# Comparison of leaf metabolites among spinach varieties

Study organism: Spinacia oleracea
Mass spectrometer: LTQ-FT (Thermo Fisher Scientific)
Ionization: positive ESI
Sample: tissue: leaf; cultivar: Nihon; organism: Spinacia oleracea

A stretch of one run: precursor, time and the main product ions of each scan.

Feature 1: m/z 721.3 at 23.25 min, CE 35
m/e	606.1	545.6	676.7	590.4	600.3	629.2	680.7	689.0	534.7	706.1	511.7	551.1	688.2	391.9	597.9	581.2	527.2	470.1	685.9	374.5	397.3	635.2
Height	100	81	81	75	58	55	55	53	51	48	41	39	32	25	23	22	22	21	19	18	15	14

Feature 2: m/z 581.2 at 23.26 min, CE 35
m/e	291.1	333.2	405.1	368.4	563.0	367.7	411.3	436.2	492.6	415.2	511.3	336.3	404.2	193.0	488.8	227.4	245.2	167.2	369.3	334.5	400.8	419.5
Height	100	99	35	26	21	16	14	13	12	12	11	11	11	10	10	9	9	8	7	7	7	6

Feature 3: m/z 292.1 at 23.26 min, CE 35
m/e	274.0	246.1	248.1	189.2	245.2	230.3	131.3	206.3	160.2
Height	100	23	5	3	2	2	2	1	1

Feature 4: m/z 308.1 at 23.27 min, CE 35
m/e	280.0	244.1	266.0	202.0	245.1	175.1	209.2	208.1	180.1	223.0	238.0	216.3	290.2
Height	100	84	36	30	13	9	8	7	4	3	3	2	1

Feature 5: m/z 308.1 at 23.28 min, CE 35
m/e	280.0	244.1	266.0	202.0	245.1	175.1	209.1	208.1	238.1	223.0	180.1	216.1	290.1	289.1
Height	100	88	33	27	13	9	9	8	3	3	2	2	2	1

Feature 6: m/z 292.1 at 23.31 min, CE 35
m/e	274.1	246.1	248.1	189.2	131.3	230.2	245.2	130.2	206.0	160.3
Height	100	23	5	3	2	2	2	1	1	1

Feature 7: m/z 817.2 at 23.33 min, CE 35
m/e	347.2	309.0	332.1	526.9	742.9	679.9	785.3	727.2	795.4	799.1	610.8	506.9	317.4	287.2	442.3	435.3	284.4	389.2	641.1	490.9	588.4	371.3
Height	100	51	16	10	10	9	8	8	7	7	6	5	5	5	5	4	4	4	4	4	4	3

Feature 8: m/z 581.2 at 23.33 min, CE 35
m/e	436.2	291.0	347.1	333.0	368.3	563.1	367.4	549.1	273.1	554.4	369.2	309.1	405.1	438.0	245.2	322.4	535.2	340.4	521.3	565.3	428.0	491.1
Height	100	29	23	16	13	13	8	7	6	6	5	4	4	4	4	4	3	3	3	3	3	3

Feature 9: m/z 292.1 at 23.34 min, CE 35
m/e	274.1	246.1	248.2	189.3	245.2	230.3	131.3	188.1	256.2	130.2	160.2
Height	100	22	5	4	2	2	2	2	1	1	1

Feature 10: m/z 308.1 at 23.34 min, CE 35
m/e	280.0	244.1	266.0	202.0	245.2	175.1	209.2	208.1	180.2	238.0	223.0	216.1	290.1
Height	100	83	34	29	12	8	8	6	4	3	2	2	1

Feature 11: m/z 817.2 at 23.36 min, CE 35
m/e	347.2	309.2	332.2	687.1	509.1	491.1	609.1	743.4	799.5	389.2	535.1	629.3	807.8	471.0	441.4	574.9	734.3	316.8	291.2	331.1	571.2	345.0
Height	100	33	18	9	8	7	6	4	4	4	4	4	4	4	4	4	4	3	3	3	3	3

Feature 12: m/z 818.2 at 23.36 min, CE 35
m/e	786.3	679.9	736.3	777.8	722.4	744.3	347.1	666.0	308.9	642.3	743.5	686.9	472.2	795.0	800.6	348.2	571.1	760.1	727.5	484.2	454.3	801.3
Height	100	49	46	34	16	14	13	10	8	8	8	8	8	7	7	6	6	5	5	5	5	5

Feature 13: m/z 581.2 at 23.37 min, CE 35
m/e	436.1	291.1	347.1	333.2	562.9	368.2	308.9	548.5	405.3	499.0	407.8	245.1	367.2	336.4	196.4	437.5	571.5	369.3	525.1	188.1	334.0	273.1
Height	100	17	17	14	10	8	7	6	4	4	3	3	3	2	2	2	2	2	2	2	2	2

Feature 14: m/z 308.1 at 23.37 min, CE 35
m/e	280.0	244.1	265.9	202.0	245.1	209.2	175.1	208.1	238.0	180.1	223.1	290.2	216.1	179.1
Height	100	83	34	28	13	10	8	7	3	3	3	1	1	1

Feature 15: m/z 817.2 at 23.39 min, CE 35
m/e	347.1	743.5	309.1	389.3	332.3	592.3	729.0	686.9	673.4	597.2	440.2	785.1	643.4	326.3	482.0	493.2	808.6	316.8	441.2	566.5	510.2	425.0
Height	100	32	29	27	22	21	14	13	12	9	9	9	8	7	7	6	6	5	5	5	5	4

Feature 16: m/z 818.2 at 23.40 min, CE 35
m/e	347.2	786.3	679.8	736.5	309.1	777.9	332.1	744.4	722.2	665.8	799.3	801.1	592.3	389.2	348.2	800.2	472.3	687.5	310.0	509.1	316.8	655.1
Height	100	77	58	45	41	30	24	20	16	14	12	10	9	9	9	8	8	7	6	6	5	5

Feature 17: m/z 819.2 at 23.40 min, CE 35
m/e	786.6	736.5	680.0	778.7	777.8	666.2	737.3	787.4	802.0	680.9	801.2	744.3	688.2	808.4	715.2	642.0	745.0	308.2	723.2	764.4	472.1	788.0
Height	100	35	31	29	23	14	12	11	10	9	9	9	7	5	5	5	5	5	4	4	4	4

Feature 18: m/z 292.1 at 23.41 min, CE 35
m/e	274.1	246.2	248.2	189.2	245.3	230.2	131.3	130.2	206.2	188.2
Height	100	24	5	4	2	2	2	1	1	1

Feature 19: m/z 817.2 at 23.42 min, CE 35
m/e	347.2	799.1	592.3	309.0	332.2	637.1	331.3	436.9	655.1	728.0	442.0	729.5	665.9	795.7	491.2	451.5	429.1	422.7	647.1	575.2	800.3	291.0
Height	100	56	32	26	18	14	14	13	13	12	12	10	8	8	7	7	6	6	6	6	6	6

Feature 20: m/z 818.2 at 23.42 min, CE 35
m/e	786.4	777.8	736.4	679.9	347.1	309.1	592.2	800.3	687.9	665.8	743.7	799.3	348.2	727.5	722.5	769.4	430.1	642.3	744.4	801.5	396.3	332.5
Height	100	65	62	46	28	28	21	19	17	16	15	15	14	14	13	10	9	8	7	7	7	7

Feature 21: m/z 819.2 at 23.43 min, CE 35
m/e	786.5	778.0	736.5	680.0	801.6	666.0	688.1	787.5	571.2	744.3	472.3	745.1	808.3	722.4	737.4	800.7	681.0	779.0	552.4	666.9	796.7	795.7
Height	100	63	55	54	17	15	14	13	11	10	10	9	8	8	8	7	7	6	6	5	5	5

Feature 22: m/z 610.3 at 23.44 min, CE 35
m/e	449.3	398.2	448.2	397.2	578.3	195.2	577.4	437.2	366.1	369.3	436.1	236.2	368.2	365.2	435.3	196.1	592.2	237.3	224.2	174.2	192.1	593.3
Height	100	99	76	68	31	17	11	11	11	11	11	9	8	7	7	6	5	4	3	3	2	2

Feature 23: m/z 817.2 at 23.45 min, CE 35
m/e	347.2	592.2	309.1	799.2	437.2	332.2	800.3	776.9	574.3	430.2	429.0	686.9	712.7	623.3	654.3	642.2	768.3	516.5	346.5	289.3	662.3	743.3
Height	100	52	49	35	30	14	10	9	9	8	8	6	6	6	5	5	4	4	4	4	4	4

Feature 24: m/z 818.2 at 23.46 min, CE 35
m/e	786.3	679.8	736.3	777.8	800.6	592.2	744.3	722.3	665.9	799.6	730.3	347.2	593.2	778.5	571.4	801.6	472.3	808.3	415.0	687.9	702.6	429.6
Height	100	72	58	52	35	33	26	26	17	16	14	12	12	11	11	10	9	8	8	8	7	7

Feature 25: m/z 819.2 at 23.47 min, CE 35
m/e	787.2	736.5	786.3	679.9	777.7	778.3	680.6	666.0	801.4	744.8	800.7	722.6	809.7	796.2	687.8	472.1	642.4	808.1	571.4	455.3	737.5	396.4
Height	100	90	50	50	47	42	37	31	31	28	22	20	18	15	14	13	13	11	9	9	9	9

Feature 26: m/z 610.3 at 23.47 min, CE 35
m/e	398.2	449.2	397.2	448.2	578.4	437.2	195.1	577.5	366.2	365.2	436.2	369.1	236.2	196.3	593.2	368.2	592.2	224.2	174.2	237.2	561.2	434.4
Height	100	88	52	51	37	13	13	11	11	10	9	7	7	6	5	5	4	3	3	3	3	3

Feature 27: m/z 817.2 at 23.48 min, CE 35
m/e	347.2	799.3	592.2	309.1	437.1	800.2	332.2	661.2	796.7	429.3	687.0	470.6	441.9	701.5	655.0	640.9	743.4	795.0	303.3	762.8	729.6	798.2
Height	100	50	41	36	20	17	16	15	14	12	11	11	9	8	8	7	7	7	7	7	7	6

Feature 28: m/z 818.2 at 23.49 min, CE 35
m/e	786.4	736.2	679.7	777.7	800.4	592.2	722.2	743.7	799.5	347.1	788.4	472.4	801.5	665.9	808.6	687.1	348.1	764.5	769.4	796.1	744.4	471.7
Height	100	67	61	40	24	17	15	14	13	13	11	11	11	11	10	10	9	7	7	7	6	6

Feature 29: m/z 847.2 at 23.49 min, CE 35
m/e	347.0	822.5	715.6	829.4	793.1	649.1	667.2	665.1	758.5	824.4	491.3	339.1	389.2	674.3	616.2	815.1	814.4	753.5	309.0	469.2	341.2	662.3
Height	100	94	83	68	47	44	36	35	34	33	31	28	27	24	22	20	18	18	17	16	16	16

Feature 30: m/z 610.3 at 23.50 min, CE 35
m/e	449.2	398.2	448.2	397.2	578.2	195.1	366.3	437.3	369.3	365.2	196.2	236.2	436.3	368.3	174.1	592.2	577.3	593.2	367.4	561.1	237.2	349.2
Height	100	83	49	48	30	14	12	12	9	8	6	6	5	5	4	4	3	3	3	3	3	2

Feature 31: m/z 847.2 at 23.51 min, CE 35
m/e	347.0	829.3	811.1	716.1	493.4	774.6	320.9	505.3	592.0	339.2	423.8	284.3	675.1	828.4	359.5	518.2	332.2	563.1	736.1	337.3	397.0	652.6
Height	100	68	38	34	30	27	24	21	13	13	13	11	10	10	10	10	9	9	8	8	7	7

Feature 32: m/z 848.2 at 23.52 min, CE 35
m/e	347.1	749.4	798.1	832.2	787.2	408.9	829.8	492.3	550.5	612.4	816.1	823.1	686.3	600.8	383.4	348.4	379.4	772.2	672.2	593.2	505.3	718.1
Height	100	59	50	35	28	27	27	26	26	25	24	23	23	22	22	20	19	19	19	18	17	15

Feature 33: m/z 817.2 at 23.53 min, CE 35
m/e	799.3	347.1	723.9	640.1	644.4	592.0	686.8	430.4	329.3	787.4	565.7	317.2	488.3	727.5	332.2	807.0	705.2	784.4	479.0	800.6	309.1	489.6
Height	100	75	50	37	31	29	26	24	23	22	21	18	17	16	16	15	14	14	14	13	13	12

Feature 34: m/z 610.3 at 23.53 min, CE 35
m/e	398.2	449.2	448.2	397.2	578.2	195.1	366.3	437.2	369.2	436.2	236.3	365.3	368.0	593.3	196.2	237.2	337.2	434.3	174.2	561.3	435.3	414.2
Height	100	99	58	50	42	20	14	11	11	10	9	9	7	5	4	4	3	3	3	3	3	2

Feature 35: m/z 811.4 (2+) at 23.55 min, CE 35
m/e	736.7	680.2	737.5	680.9	788.5	723.0	1165.5	666.2	1164.7	793.5	1222.6	1066.5	1166.5	1065.5	667.0	1221.6	728.7	727.8	995.5	722.3	308.1	538.3
Height	100	56	34	22	19	17	15	13	13	10	7	7	6	4	4	4	4	4	4	3	3	3

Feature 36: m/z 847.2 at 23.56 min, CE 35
m/e	339.0	716.3	389.2	605.1	824.1	525.2	509.1	649.2	401.3	653.3	491.1	627.5	473.2	597.5	664.7	736.1	830.3	808.9	717.8	425.3	371.1	797.3
Height	100	92	77	74	71	60	54	54	49	48	40	40	36	35	30	30	30	27	24	20	19	18

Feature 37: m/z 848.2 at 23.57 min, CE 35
m/e	347.2	339.1	348.2	389.0	509.0	492.1	833.5	490.9	716.6	551.6	332.1	640.6	345.3	340.3	686.0	758.8	829.8	811.3	667.1	493.0	332.9	289.4
Height	100	87	53	37	30	21	20	17	17	16	15	14	14	13	13	12	12	11	9	8	8	8

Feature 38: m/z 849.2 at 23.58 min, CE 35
m/e	803.5	780.2	771.5	762.4	594.4	654.6	805.7	680.0	787.4	788.4	673.1
Height	100	99	74	72	47	46	41	34	30	27	13

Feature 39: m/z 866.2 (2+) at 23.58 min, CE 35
m/e	693.1	520.1	1231.0	885.0	675.1	443.2	1230.3	1393.0	339.1	502.1	347.1	684.2
Height	100	16	12	7	4	4	3	3	2	2	1	1

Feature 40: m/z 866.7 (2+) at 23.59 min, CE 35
m/e	693.4	520.3	1230.9	675.4	885.0	1231.9	443.3	886.0	339.1	502.3	684.1	347.1	694.2	1393.0	1394.1
Height	100	15	10	7	6	5	5	3	2	2	2	2	2	1	1

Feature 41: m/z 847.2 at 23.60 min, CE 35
m/e	389.2	758.7	302.2	829.2	830.3	736.7	429.2	347.1	715.3	491.1	694.8	359.1	565.3	716.0	799.1	800.6	749.4	667.1	651.8	446.9	509.1	321.2
Height	100	52	41	35	31	30	29	28	28	26	25	24	23	23	19	17	14	14	13	11	10	10

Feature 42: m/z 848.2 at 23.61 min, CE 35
m/e	347.1	339.1	389.1	491.1	332.1	818.1	348.2	509.9	828.8	346.1	500.7	340.2	508.8	390.2	797.1	455.2	685.0	685.7	820.2	392.5	492.1	473.3
Height	100	52	20	12	10	6	5	5	4	4	3	3	3	3	2	2	2	2	2	2	2	2

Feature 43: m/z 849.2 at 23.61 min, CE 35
m/e	655.1	833.4	805.6	347.2	627.4	687.4	817.6	607.4	699.0	769.4	407.4	832.5	406.6
Height	100	79	76	62	55	51	33	30	29	27	26	22	10

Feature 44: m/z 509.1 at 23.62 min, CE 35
m/e	347.1	333.2
Height	100	5

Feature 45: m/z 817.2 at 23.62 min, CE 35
m/e	347.1	309.1	332.1	331.3	799.2	317.2	509.7	693.3	320.4	650.3	291.2	488.1	803.6	303.1	543.9	323.2	509.0	713.3	370.4	314.6	491.3	490.2
Height	100	25	10	4	4	4	3	3	2	2	2	2	2	1	1	1	1	1	1	1	1	1

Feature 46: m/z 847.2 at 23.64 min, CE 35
m/e	389.2	509.1	749.7	716.3	347.1	677.6	811.4	767.2	564.7	714.0	829.2	644.3	685.0	705.2	702.3	491.0	815.4	671.0	785.5	793.1	339.1	455.3
Height	100	76	70	56	49	44	43	40	38	37	37	36	32	31	31	30	30	29	27	26	23	19

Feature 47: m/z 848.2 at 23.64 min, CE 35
m/e	347.1	339.0	348.0	829.2	331.9	508.9	388.9	390.2	830.2	680.1	492.0	672.2	524.2	331.2	675.3	566.4	720.0	692.0	685.2	801.2	321.1	686.2
Height	100	32	26	21	19	16	14	13	11	9	8	8	7	7	6	6	6	6	6	6	5	5

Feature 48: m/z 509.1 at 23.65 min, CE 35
m/e	347.1	333.1
Height	100	9

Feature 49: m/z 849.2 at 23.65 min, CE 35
m/e	687.2	680.0	544.7	511.0	745.4	790.2	424.7	575.2	506.7	831.5	302.2	644.6	757.0	799.8	818.9	435.4	509.1	657.5	343.0	493.5	347.4
Height	100	99	98	75	68	66	52	48	41	40	40	39	35	32	28	28	25	14	12	10	7

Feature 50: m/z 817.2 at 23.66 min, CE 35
m/e	347.0	309.2	332.2	491.2	509.2	389.0	655.2	331.4	641.1	291.3	478.9	317.2	323.3	391.4	339.7	622.2	508.6	470.8	785.0	650.3	644.4	289.3
Height	100	19	14	7	7	6	6	5	4	4	3	3	3	3	2	2	2	2	2	2	2	2

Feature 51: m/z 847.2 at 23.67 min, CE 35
m/e	347.0	389.3	829.2	339.1	509.1	508.2	501.0	828.3	641.0	411.6	772.2	619.7	491.1	701.9	447.3	764.4	579.3	670.5	437.3	771.0	377.1	424.9
Height	100	36	36	30	14	13	8	8	7	7	6	6	6	6	5	5	5	5	4	4	4	4

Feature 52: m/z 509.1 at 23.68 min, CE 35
m/e	347.0	333.1
Height	100	23

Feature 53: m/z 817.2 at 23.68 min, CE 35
m/e	347.2	309.1	332.0	389.3	509.1	799.3	291.1	492.3	490.6	331.1	611.1	491.2	654.9	359.4	488.0	743.5	781.2	591.1	317.1	391.3	650.0	361.4
Height	100	19	15	7	6	4	3	3	3	3	2	2	2	2	2	2	2	1	1	1	1	1

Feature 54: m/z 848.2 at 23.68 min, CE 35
m/e	347.2	812.2	830.1	795.5	654.5	698.6	592.2	766.2	622.0	626.3	388.2	390.1	473.7	455.4	754.0	668.3	275.3	671.9	783.7	332.0	518.2	686.3
Height	100	56	44	31	26	25	23	22	21	16	16	15	14	14	14	13	13	12	11	10	9	9

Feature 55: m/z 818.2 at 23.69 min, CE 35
m/e	347.1	786.4	736.4	309.0	348.2	777.8	679.9	332.1	665.9	787.1	310.0	800.2	744.4	509.1	492.2	491.3	722.4	687.9	743.5	808.5	571.3	389.2
Height	100	39	24	23	18	17	15	12	6	5	5	5	5	4	4	4	4	3	3	3	3	3

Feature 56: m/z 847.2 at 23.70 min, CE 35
m/e	347.1	339.2	509.0	828.8	685.1	389.2	332.0	715.9	815.5	684.0	501.2	431.5	829.7	314.3	345.9	490.5	766.7	671.3	386.0	771.1	727.3	593.4
Height	100	29	20	15	9	8	8	7	6	5	4	4	3	3	3	3	3	3	2	2	2	2

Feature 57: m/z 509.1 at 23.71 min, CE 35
m/e	347.1	333.1
Height	100	94

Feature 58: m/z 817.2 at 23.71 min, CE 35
m/e	347.2	309.2	332.2	798.6	637.1	388.9	655.1	390.8	317.2	640.6	709.7	393.0	331.4	323.5	780.6	289.1	509.0	392.1	799.4	316.1	743.4	376.0
Height	100	24	8	7	7	7	7	6	6	5	4	4	4	4	4	3	3	3	2	2	2	2

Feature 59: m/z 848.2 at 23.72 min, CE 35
m/e	347.3	830.3	348.2	510.1	390.1	821.5	829.3	686.2	804.3	326.2	467.3	457.3	592.6	340.2	335.9	562.5	574.5	831.1	743.4	505.9	820.5	485.2
Height	100	75	67	65	44	44	38	37	36	34	31	30	28	27	25	24	24	23	22	21	19	18

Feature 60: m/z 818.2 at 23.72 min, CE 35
m/e	786.4	777.9	347.1	679.9	736.3	348.2	666.0	744.4	722.4	642.3	801.0	332.3	787.0	309.4	310.3	519.2	687.9	472.2	737.0	723.0	670.9	743.4
Height	100	75	60	58	54	38	31	24	20	16	16	14	14	14	14	12	10	10	9	7	7	7
